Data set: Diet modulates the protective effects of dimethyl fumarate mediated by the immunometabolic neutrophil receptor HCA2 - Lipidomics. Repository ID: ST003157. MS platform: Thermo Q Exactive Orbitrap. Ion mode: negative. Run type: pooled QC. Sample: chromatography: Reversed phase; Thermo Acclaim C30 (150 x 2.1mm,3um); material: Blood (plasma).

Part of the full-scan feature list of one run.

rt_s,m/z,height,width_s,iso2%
973,886.7047,5.2e4,10,-
973,960.5676,4.8e4,12,-
973,924.6172,4.7e4,8,-
973,1090.8553,4.6e4,10,-
973,964.5853,4.2e4,7,-
973,958.5778,4.1e4,8,-
973,731.5643,3.7e4,8,-
973,926.6171,3.6e4,8,-
973,1100.5591,3.4e4,7,-
974,828.6984,4.9e5,11,15
974,782.6116,2.0e5,12,-
974,864.6762,1.6e5,11,41
974,678.6082,1.2e5,11,23
974,632.6016,9.1e4,9,-
974,924.6772,6.9e4,12,-
974,1046.6417,6.5e4,10,-
974,695.5980,4.9e4,9,-
974,668.5795,4.7e4,9,-
974,850.5999,4.2e4,12,-
974,1056.7450,3.4e4,11,-
976,942.6916,1.7e5,11,19
976,693.5505,1.2e5,9,-
976,891.6946,6.4e4,11,-
976,1010.6797,5.1e4,9,-
978,756.5961,3.3e5,11,-
978,792.8643,1.5e5,39,-
978,646.8594,9.7e4,39,-
978,928.8409,8.2e4,26,-
978,824.5837,7.5e4,13,-
978,996.8280,5.7e4,28,-
978,942.8553,5.3e4,24,-
978,918.8119,4.6e4,32,-
978,894.6650,4.0e4,22,-
978,673.8783,4.0e4,71,-
978,932.8278,3.8e4,23,-
978,660.8746,3.8e4,71,-
978,1010.8446,3.8e4,26,-
978,892.5711,3.8e4,11,-
978,796.8508,3.8e4,35,-
978,592.8872,3.6e4,83,-
980,782.8359,6.0e4,39,-
980,850.8234,5.0e4,32,-
980,1510.9448,4.5e4,11,-
980,728.8624,4.4e4,57,-
982,922.6964,1.2e5,21,-
982,820.6495,5.4e4,24,-
986,806.6114,3.1e5,12,-
986,732.5954,9.1e4,12,-
986,723.5984,8.4e4,10,-
986,874.6004,6.6e4,10,-
986,682.6403,4.4e4,14,-
986,942.5901,3.9e4,16,-
986,791.5856,3.6e4,8,-
988,1018.7471,6.7e4,10,73
988,678.6434,5.0e4,10,-
988,612.8714,4.4e4,29,-
988,724.6493,4.0e4,12,-
990,791.5401,2.3e5,10,15
990,783.5088,8.6e4,18,-
990,940.8004,7.0e4,10,-
990,769.6494,3.9e4,10,-
992,808.5223,2.5e5,10,100
992,781.5111,2.2e5,10,-
992,885.7105,1.5e5,18,17
992,774.5606,1.3e5,10,62
992,894.5859,1.1e5,11,-
992,774.5293,1.1e5,10,-
992,706.6384,1.0e5,10,-
992,812.5173,9.8e4,10,-
992,1030.5617,7.3e4,11,-
992,832.6105,6.9e4,62,-
992,728.5410,5.3e4,10,-
992,1163.7556,5.1e4,17,-
992,1330.2144,4.2e4,9,-
992,902.6308,4.2e4,10,-
992,868.6472,4.1e4,18,-
992,771.4812,4.0e4,9,-
992,736.6488,3.9e4,10,-
992,1166.5362,3.7e4,11,-
992,1008.6608,3.5e4,7,-
994,826.6807,2.5e5,9,-
994,872.6851,2.3e5,13,-
994,826.5981,2.1e5,11,12
994,962.5738,9.2e4,11,-
994,726.5651,8.3e4,7,-
994,729.5472,8.1e4,15,-
994,940.6738,7.1e4,11,-
994,900.6717,6.8e4,21,-
994,1098.5485,5.1e4,11,-
994,748.8474,3.5e4,32,-
995,1032.7457,3.6e4,9,-
997,848.7017,6.0e4,11,-
997,964.6639,4.2e4,19,-
999,688.6037,4.6e5,12,32
999,715.6228,2.2e5,12,-
999,512.8007,8.3e4,13,-
999,498.7856,8.1e4,13,-
999,677.4003,7.0e4,15,-
999,666.3689,4.1e4,23,-
999,472.8348,3.6e4,40,-
1001,808.6246,4.3e5,13,-
1001,734.5929,2.6e5,13,-
1001,896.6783,2.4e5,20,-
1001,782.5073,1.6e5,12,-
1001,784.5031,1.5e5,13,-
1001,782.6090,1.2e5,12,-
1001,876.6121,1.1e5,13,-
1001,766.6199,1.1e5,12,-
1001,680.6218,7.1e4,15,-
1001,750.5422,6.7e4,11,-
1001,814.5316,4.8e4,9,-
1001,408.9076,4.1e4,34,-
1001,962.6909,3.7e4,9,-
1001,833.6148,3.6e4,48,-
1004,1403.5912,4.2e5,20,24
1004,765.5230,1.9e5,13,-
1004,1277.5716,1.7e5,13,-
1004,876.6819,1.7e5,18,-
1004,1349.6214,1.4e5,20,-
1004,1345.5576,1.3e5,17,-
1004,755.4942,1.3e5,10,-
1004,914.7832,1.2e5,11,-
1004,1284.6019,1.1e5,17,-
1004,1216.6189,1.0e5,20,-
1004,1163.5804,9.9e4,13,-
1004,1095.5919,9.1e4,12,-
1004,914.6901,8.3e4,17,-
1004,1395.5624,7.2e4,18,-
1004,1531.5374,5.4e4,26,-
1004,1271.6018,4.9e4,16,-
1004,1475.5659,4.6e4,24,-
1004,649.3698,4.4e4,25,-
1004,1427.5604,4.2e4,16,-
1004,1465.5596,4.0e4,14,-
1004,326.9036,3.4e4,13,-
1007,917.6515,2.6e5,18,46
1007,985.6399,2.6e5,17,44
1007,873.7115,2.6e5,12,26
1007,1005.6232,2.6e5,13,31
1007,1742.3701,2.5e5,11,61
1007,941.6980,2.5e5,15,-
1007,1810.3571,2.5e5,12,59
1007,1674.3834,2.4e5,11,55
1007,1053.6271,2.3e5,18,45
1007,1878.3412,2.2e5,11,55
1007,1073.6098,2.2e5,13,43
1007,1141.5983,2.2e5,13,37
1007,1121.6135,2.1e5,20,51
1007,1145.6591,2.0e5,15,-
1007,1077.6717,2.0e5,17,20
1007,1009.6837,2.0e5,14,-
1007,1946.3270,1.9e5,11,58
1007,1209.5850,1.8e5,15,-
1007,1281.6330,1.7e5,18,-
1007,2014.3158,1.5e5,14,81
1007,851.6647,1.4e5,18,-
1007,1080.6443,1.3e5,17,-
1007,708.6526,1.3e5,12,-
1007,2082.3021,1.3e5,12,84
1007,1012.6576,1.2e5,18,-
1007,2150.2947,1.2e5,12,79
1007,944.6704,1.1e5,17,-
1007,1019.6376,1.1e5,11,-
1007,1413.5474,9.2e4,17,-
1007,1027.6069,8.6e4,15,-
1007,658.3948,8.2e4,16,-
1007,2218.2791,7.9e4,16,83
1007,394.8916,7.8e4,69,-
1007,1481.5361,7.8e4,12,-
1007,1291.5889,7.5e4,10,-
1007,1352.5938,7.2e4,22,-
1007,1010.8292,7.2e4,12,-
1007,2287.2577,7.0e4,11,-
1007,754.6572,6.6e4,17,-
1007,1223.5978,6.6e4,10,-
1007,1231.5666,6.2e4,15,-
1007,1359.5736,5.9e4,12,-
1007,714.4577,5.9e4,15,-
1007,959.6165,5.7e4,12,-
1007,1261.5978,5.7e4,18,-
1007,1549.5197,5.3e4,10,-
1007,650.6100,5.0e4,13,-
1007,1543.5558,4.8e4,18,-
1007,2164.3016,4.7e4,9,-
1007,678.3962,4.4e4,27,-
1007,742.4895,4.1e4,15,-
1007,1208.5836,4.0e4,14,-
1007,1087.6244,4.0e4,11,-
1007,1937.3065,3.9e4,16,-
1007,1140.5973,3.8e4,18,-
1007,650.3646,3.4e4,24,-
1009,1335.6036,5.6e5,18,24
1009,1471.5800,2.7e5,22,31
1009,1189.6012,1.9e5,18,59
1009,1539.5674,1.8e5,20,37
1009,1257.5879,1.7e5,20,59
1009,1485.5963,1.3e5,20,-
1009,1607.5552,1.1e5,22,-
1009,686.4264,8.5e4,19,-
1009,862.6577,7.7e4,27,-
1009,1621.5693,7.0e4,20,-
1009,1407.5828,4.8e4,20,-
1009,800.6159,4.7e4,14,-
1011,682.6368,2.4e5,11,-
1011,1213.6473,1.9e5,18,-
1011,888.6715,1.5e5,21,-
1011,1393.5626,1.4e5,18,-
1011,1417.6094,1.3e5,20,-
1011,1148.6279,1.1e5,18,-
1011,728.6420,1.1e5,8,-
1011,1553.5857,8.7e4,22,-
1011,778.5778,7.9e4,10,-
1011,1189.7671,7.1e4,25,-
1011,996.7439,6.8e4,8,-
1011,771.6417,6.0e4,8,-
1011,1339.5897,5.1e4,14,-
1011,1008.7424,4.8e4,20,-
1011,1556.5584,4.7e4,21,-
1011,1676.5432,4.3e4,18,-
1011,718.6138,4.1e4,7,-
1011,1533.5415,3.9e4,13,-
1011,1138.6044,3.8e4,11,-
1012,1325.5749,1.4e5,20,-
1012,1461.5520,1.1e5,18,66
1012,1529.5364,8.4e4,20,-
1012,1597.5246,6.9e4,20,-
1012,1488.5688,6.9e4,20,-
1012,1420.5804,5.9e4,18,-
1012,1689.5567,5.6e4,16,-
1012,1743.5279,5.3e4,25,-
1012,1611.5368,4.6e4,15,-
1012,843.6354,3.7e4,9,-
1013,992.6656,4.6e5,10,21
1013,1104.8681,1.1e5,8,-
1013,938.6302,1.1e5,10,69
1013,1671.3805,8.3e4,6,-
1013,1875.3403,8.2e4,6,-
1013,1739.3706,7.1e4,6,-
1013,910.6118,6.5e4,11,-
1013,1807.3552,6.2e4,8,-
1013,1114.5741,6.0e4,9,-
1013,1944.3299,5.5e4,8,-
1013,1196.6287,5.5e4,7,-
1013,1165.9930,3.4e4,21,-
1015,784.6241,2.5e5,11,14
1015,870.7049,1.6e5,10,-
1015,1060.6514,1.3e5,10,-
1015,974.5878,1.0e5,10,-
1015,900.7166,9.7e4,8,-
1015,972.5901,8.9e4,10,-
1015,914.6482,8.6e4,9,-
1015,978.5984,8.0e4,10,-
1015,1128.6405,8.0e4,9,-
1015,1182.5601,4.4e4,9,-
1015,933.7157,4.4e4,9,-
1015,982.6366,3.9e4,9,-
1017,1006.6790,6.6e4,16,-
1017,1171.7842,6.6e4,10,-
1017,852.6130,5.5e4,10,-
1017,888.7163,5.4e4,11,-
1018,648.6324,4.7e5,10,11
1018,692.6223,4.5e5,12,-
1018,646.6165,2.9e5,12,-
1018,682.5935,1.6e5,12,-
1018,762.6253,5.1e4,8,-
1020,711.6285,2.3e5,10,-
1020,684.6113,2.3e5,8,-
1020,709.6128,1.3e5,10,-
1020,686.6076,7.9e4,8,-
1022,976.7393,5.4e4,9,-
1023,938.6909,2.3e5,18,22
1025,780.5960,1.0e5,11,-
1025,998.7634,8.1e4,11,17
1026,1147.7854,3.8e4,15,36
1026,692.6596,3.5e4,11,-
1029,622.6178,4.7e5,9,10
1029,658.5952,2.4e5,9,34
1029,685.6144,2.2e5,9,-
1029,706.6401,1.2e5,10,-
1029,810.6433,8.0e4,11,-
1029,660.6338,7.1e4,10,-
1029,696.6111,5.3e4,10,-
1029,736.6117,4.3e4,9,-
1029,723.6304,4.0e4,10,-
1029,784.5237,3.6e4,8,99
1033,844.6479,5.5e4,19,-
1036,871.7104,4.8e4,9,-
1038,914.6903,2.7e5,18,18
1038,555.4801,1.1e5,9,-
1038,982.6779,6.7e4,15,-
1038,756.5935,4.9e4,9,-
1039,729.6391,4.0e5,12,13
1039,677.5538,3.3e5,9,14
1039,984.7463,2.6e5,12,-
1039,780.6362,1.4e5,9,14
1039,828.5467,7.4e4,10,98
1039,858.7115,7.1e4,9,-
1039,1052.7323,6.3e4,10,-
1039,765.5604,4.6e4,9,-
1039,726.6642,4.1e4,15,-
1039,1050.6664,3.5e4,20,-
1042,796.5221,1.3e5,10,98
1042,779.5396,1.1e5,10,-
1042,769.5107,9.5e4,10,-
1042,800.5163,5.3e4,8,-
1042,1078.7493,4.0e4,15,-
1042,894.6625,3.7e4,10,-
1042,986.8008,3.4e4,16,-
1043,1010.7629,1.4e5,16,-
1043,748.6090,1.3e5,10,18
1043,762.5609,5.4e4,10,67
1043,762.5298,4.6e4,11,-
1043,794.5915,4.3e4,9,-
1045,664.6283,6.0e4,15,-
1045,738.6653,3.9e4,15,-
1048,873.7125,5.2e5,17,18
1048,941.7004,1.4e5,17,18
1048,1009.6879,8.2e4,17,-
1048,813.6898,5.4e4,14,-
1051,870.7101,2.2e5,10,17
1051,824.7039,8.3e4,10,-
1052,784.6278,7.4e4,15,-
1052,509.4958,3.4e4,128,-
1056,960.7508,3.8e5,13,21
1056,1028.7377,8.1e4,10,-
1056,530.8683,4.8e4,106,-
1056,378.1558,4.6e4,13,-
1056,1096.7249,4.2e4,12,-
1056,812.6605,4.0e4,13,-
1056,408.9082,3.9e4,111,-
1056,1164.7100,3.8e4,10,-
1056,1232.6964,3.7e4,10,-
1058,986.7638,2.3e5,15,-
1058,1123.7919,7.1e4,13,42
1058,678.6461,6.9e4,9,-
1058,1054.7493,4.6e4,11,-
1058,1191.7892,4.1e4,25,-
1060,1048.7684,5.3e4,15,-
1060,834.6470,5.0e4,9,-
1060,626.3644,3.5e4,9,-
1062,716.2617,4.9e4,9,-
1062,726.2903,4.3e4,11,-
1062,900.7133,4.1e4,27,-
1064,982.8009,8.7e4,7,-
1064,1149.8050,4.6e4,25,32
1066,682.6408,5.0e5,11,12
1066,636.6347,3.2e5,11,12
1066,672.6121,1.8e5,11,32
1066,699.6309,1.5e5,11,9
1066,786.6440,1.2e5,17,14
1066,652.6302,6.6e4,9,-
1066,720.6570,4.9e4,9,-
1069,936.7497,3.8e4,12,-
1071,736.6874,5.0e4,10,-
1071,1036.7779,3.4e4,43,-
1074,680.6593,2.1e5,10,11
1074,726.6653,1.7e5,10,-
1074,836.6575,7.8e4,8,-
1074,666.8440,7.2e4,169,-
1074,716.6363,6.6e4,10,36
1074,743.6554,3.5e4,10,-
1076,762.6251,3.9e5,10,16
1076,783.5259,3.8e5,10,36
1076,812.5345,3.0e5,10,39
1076,810.5371,2.6e5,12,-
1076,676.3995,1.6e5,28,-
1076,708.6533,1.6e5,10,-
1076,776.5444,1.3e5,10,-
1076,776.5760,1.3e5,10,69
1076,648.3683,1.0e5,30,-
1076,874.6935,9.6e4,20,-
1076,808.6153,8.7e4,8,-
1076,730.5565,7.6e4,12,-
1076,942.8148,7.1e4,10,-
1076,728.5583,6.6e4,12,-
1076,773.4970,6.4e4,10,68
1076,732.4624,5.4e4,26,-
1076,680.8599,5.3e4,108,-
1076,808.5737,3.8e4,8,-
1076,738.6650,3.5e4,12,-
1076,742.4918,3.4e4,30,-
1078,793.5548,3.5e5,10,15
1078,1334.2453,9.9e4,8,78
1078,1344.2747,9.0e4,7,-
1078,598.8564,8.4e4,108,-
1078,710.6684,7.8e4,13,-
1078,734.8321,7.1e4,114,-
1078,392.3906,4.1e4,7,-
1078,771.6647,4.1e4,8,43
1078,1164.9568,3.9e4,12,-
1078,807.5701,3.7e4,7,-
1078,1108.8965,3.5e4,13,33
1079,1004.7723,9.3e4,10,-
1079,924.7107,6.6e4,15,-
1079,498.7855,5.3e4,14,-
1079,802.8201,5.2e4,82,-
1079,512.8014,5.0e4,15,-
1079,870.8080,3.7e4,102,-
1079,514.8016,3.4e4,12,-
1081,756.6746,3.9e4,13,-
